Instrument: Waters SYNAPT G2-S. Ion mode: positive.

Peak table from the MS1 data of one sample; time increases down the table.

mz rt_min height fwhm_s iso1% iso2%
983.747 5.95 5.9e3 7 - -
1176.643 5.95 5.0e3 9 - -
1038.804 5.96 6.5e3 7 - -
1166.078 6.27 3.6e3 14 - -
1169.010 6.28 4.2e3 6 - -
1039.953 6.28 2.1e3 11 - -
1182.210 6.30 7.0e3 7 - -
984.693 6.32 5.9e3 7 - -
982.328 6.35 2.4e3 12 - -
1169.464 6.35 2.0e3 10 - -
985.435 6.35 2.0e3 7 - -
1040.566 6.37 2.7e3 6 - -
1170.703 6.37 2.4e3 16 - -
1037.020 6.37 1.5e3 5 - -
102.013 6.37 1.0e3 46 - -
1036.733 6.39 2.0e3 16 - -
237.148 6.40 5.3e3 5 - -
1100.313 6.40 5.2e3 8 - -
936.361 6.40 1.7e3 11 - -
1040.583 6.40 1.1e3 8 - -
891.775 6.40 1.0e3 10 - -
1097.475 6.42 7.8e3 7 - -
984.742 6.42 7.2e3 6 - -
1166.445 6.42 6.2e3 8 - -
1166.507 6.42 4.1e3 12 - -
1039.456 6.42 2.5e3 6 - -
936.515 6.42 1.6e3 14 - -
1040.068 6.42 1.2e3 10 - -
1040.524 6.44 1.2e3 8 - -
1170.571 6.46 8.1e3 6 - -
1166.260 6.46 7.8e3 6 - -
1169.135 6.46 5.4e3 5 - -
985.544 6.46 2.3e3 10 - -
1112.257 6.46 1.7e3 11 - -
1040.116 6.48 5.4e3 7 - -
1170.264 6.48 3.0e3 16 - -
985.699 6.48 2.8e3 16 - -
936.474 6.48 9.3e2 8 - -
985.487 6.50 6.4e3 6 - -
985.004 6.50 5.1e3 7 - -
1112.487 6.50 1.5e3 10 - -
1112.375 6.52 5.8e3 4 - -
1097.602 6.52 2.0e3 11 - -
1101.303 6.52 1.9e3 7 - -
1102.013 6.54 5.1e3 5 - -
1101.199 6.54 4.0e3 6 - -
1112.313 6.54 1.1e3 22 - -
158.003 6.54 8.4e2 25 - -
1101.646 6.57 1.4e3 15 - -
145.031 6.57 8.3e2 19 - -
985.852 6.59 1.0e3 11 - -
1170.383 6.60 2.9e3 10 - -
1112.432 6.60 1.7e3 9 - -
1166.072 6.60 9.4e2 13 - -
1101.663 6.62 2.4e3 7 - -
1101.249 6.62 1.4e3 13 - -
1040.228 6.64 6.5e3 6 - -
1169.196 6.64 2.1e3 19 - -
1170.138 6.64 1.7e3 20 - -
982.379 6.64 1.2e3 6 - -
1039.400 6.66 7.8e3 6 - -
1040.624 6.66 7.0e3 7 - -
1100.826 6.66 6.7e3 8 - -
1040.121 6.66 2.0e3 11 - -
1170.763 6.66 1.3e3 11 - -
982.276 6.66 1.2e3 11 - -
1058.075 6.67 6.9e3 7 - -
995.230 6.67 1.4e3 10 - -
1166.149 6.67 1.2e3 14 - -
1169.391 6.69 7.4e3 7 - -
1181.951 6.69 4.5e3 8 - -
1112.493 6.69 1.3e3 14 - -
982.230 6.69 9.8e2 16 - -
936.260 6.69 7.7e2 9 - -
1050.348 6.69 6.4e2 11 - -
1166.386 6.71 1.2e3 16 - -
1037.015 6.71 1.1e3 9 - -
1100.368 6.71 1.0e3 11 - -
219.137 6.72 3.3e3 4 - -
985.637 6.72 1.3e3 8 - -
1050.631 6.72 7.6e2 6 - -
979.445 6.72 7.2e2 9 - -
1181.635 6.75 1.2e3 7 - -
1170.643 6.75 1.1e3 7 - -
1036.621 6.75 1.1e3 7 - -
250.178 6.75 1.0e3 5 - -
1036.900 6.75 1.0e3 9 - -
1166.135 6.75 8.6e2 10 - -
1039.787 6.75 7.9e2 8 - -
974.495 6.77 4.8e3 10 49 21
1100.479 6.77 1.6e3 8 - -
1098.070 6.77 1.1e3 8 - -
984.798 6.79 1.1e3 7 - -
1040.172 6.79 1.0e3 6 - -
1169.957 6.79 8.2e2 9 - -
1097.888 6.80 1.6e3 8 - -
1101.777 6.80 1.3e3 10 - -
237.148 6.80 1.1e3 15 - -
1101.898 6.80 6.7e2 6 - -
368.150 6.82 5.4e3 4 - -
384.116 6.82 3.7e3 4 - -
390.132 6.82 1.3e3 4 - -
1036.787 6.86 1.0e3 13 - -
1112.434 6.86 9.0e2 7 - -
130.008 6.86 6.8e2 23 - -
1166.463 6.91 9.2e2 17 - -
1181.895 6.91 5.3e2 7 - -
982.103 6.91 4.9e2 7 - -
1112.251 6.91 4.8e2 10 - -
357.168 6.92 5.0e2 13 - -
1102.012 6.92 4.0e2 7 - -
555.309 6.94 6.0e3 5 - -
1040.514 6.94 9.3e2 17 - -
1039.566 6.94 4.4e2 6 - -
1100.424 6.94 3.7e2 8 - -
1170.010 6.96 9.0e2 9 - -
1097.716 6.96 7.4e2 14 - -
1100.365 6.96 5.1e2 8 - -
1101.720 6.96 4.6e2 12 - -
1170.135 6.98 1.2e3 5 - -
1166.071 6.98 6.8e2 6 - -
984.800 6.98 5.3e2 11 - -
1170.454 6.99 7.1e2 10 - -
113.965 6.99 3.8e2 9 - -
221.152 7.02 1.8e3 9 - -
309.208 7.02 6.0e2 11 - -
236.167 7.02 4.5e2 12 - -
144.992 7.04 6.9e2 28 - -
1169.197 7.04 4.9e2 8 - -
1040.286 7.07 6.3e2 10 - -
1069.554 7.09 1.4e3 4 78 -
308.207 7.09 9.9e2 31 - -
305.210 7.09 6.7e2 5 - -
1097.843 7.09 4.8e2 6 - -
1101.479 7.11 4.0e2 10 - -
1101.768 7.14 5.5e2 9 - -
398.241 7.19 2.0e3 3 - -
131.003 7.19 4.4e2 11 - -
200.237 7.21 6.7e2 3 - -
220.921 7.21 4.2e2 12 - -
460.192 7.23 6.6e2 3 - -
214.254 7.29 6.0e2 5 - -
616.463 7.29 3.9e2 5 - -
220.919 7.31 4.7e2 11 - -
293.175 7.31 4.4e2 6 - -
357.206 7.34 2.1e3 5 16 -
336.250 7.34 5.8e2 7 - -
125.987 7.38 4.9e2 28 - -
119.086 7.41 2.8e3 5 - -
279.232 7.41 6.4e2 4 - -
351.262 7.43 5.7e2 10 - -
186.185 7.43 5.5e2 6 - -
337.201 7.44 4.6e2 7 - -
337.234 7.53 1.2e3 9 - -
353.209 7.53 3.8e2 7 - -
149.060 7.56 2.2e3 5 - -
351.255 7.58 5.0e2 16 - -
323.162 7.58 4.4e2 7 - -
307.188 7.59 2.1e3 8 20 -
435.199 7.59 1.4e3 3 - -
346.310 7.61 2.0e3 3 35 -
175.133 7.64 7.2e3 4 - -
103.076 7.64 7.0e3 4 - -
359.241 7.64 2.4e3 4 - -
350.254 7.66 2.2e3 32 - -
258.280 7.68 3.6e2 6 - -
277.216 7.71 4.0e2 10 - -
732.546 7.73 6.3e2 6 - -
228.269 7.75 7.0e2 4 - -
334.235 7.75 6.8e2 6 - -
972.482 7.75 4.0e2 22 - -
100.957 7.75 3.6e2 12 - -
454.329 7.76 1.8e3 3 - -
494.324 7.76 1.8e3 3 - -
823.314 7.78 3.2e3 3 40 -
818.357 7.78 2.8e3 5 - -
255.232 7.78 3.8e2 7 - -
346.311 7.80 5.0e2 5 - -
337.274 7.83 1.2e3 11 - -
242.284 7.83 4.5e2 6 - -
521.342 7.84 1.9e3 3 - -
796.414 7.84 5.0e2 15 59 -
580.294 7.84 3.9e2 5 - -
184.073 7.86 3.7e2 7 - -
327.079 7.88 4.2e3 5 - -
171.149 7.88 5.1e2 39 - -
790.583 7.93 5.4e2 4 - -
289.154 7.95 3.6e3 4 - -
139.988 7.96 5.2e2 76 - -
413.136 7.98 7.7e2 13 - -
579.299 7.98 7.3e2 5 - -
241.217 7.98 6.0e2 5 - -
263.199 7.98 3.9e2 11 - -
397.165 8.00 6.0e2 9 - -
413.267 8.02 9.9e2 4 - -
388.343 8.02 6.4e2 4 - -
365.139 8.02 4.5e2 5 - -
596.334 8.03 1.6e3 3 - -
314.283 8.03 1.5e3 4 - -
479.273 8.05 4.4e2 6 - -
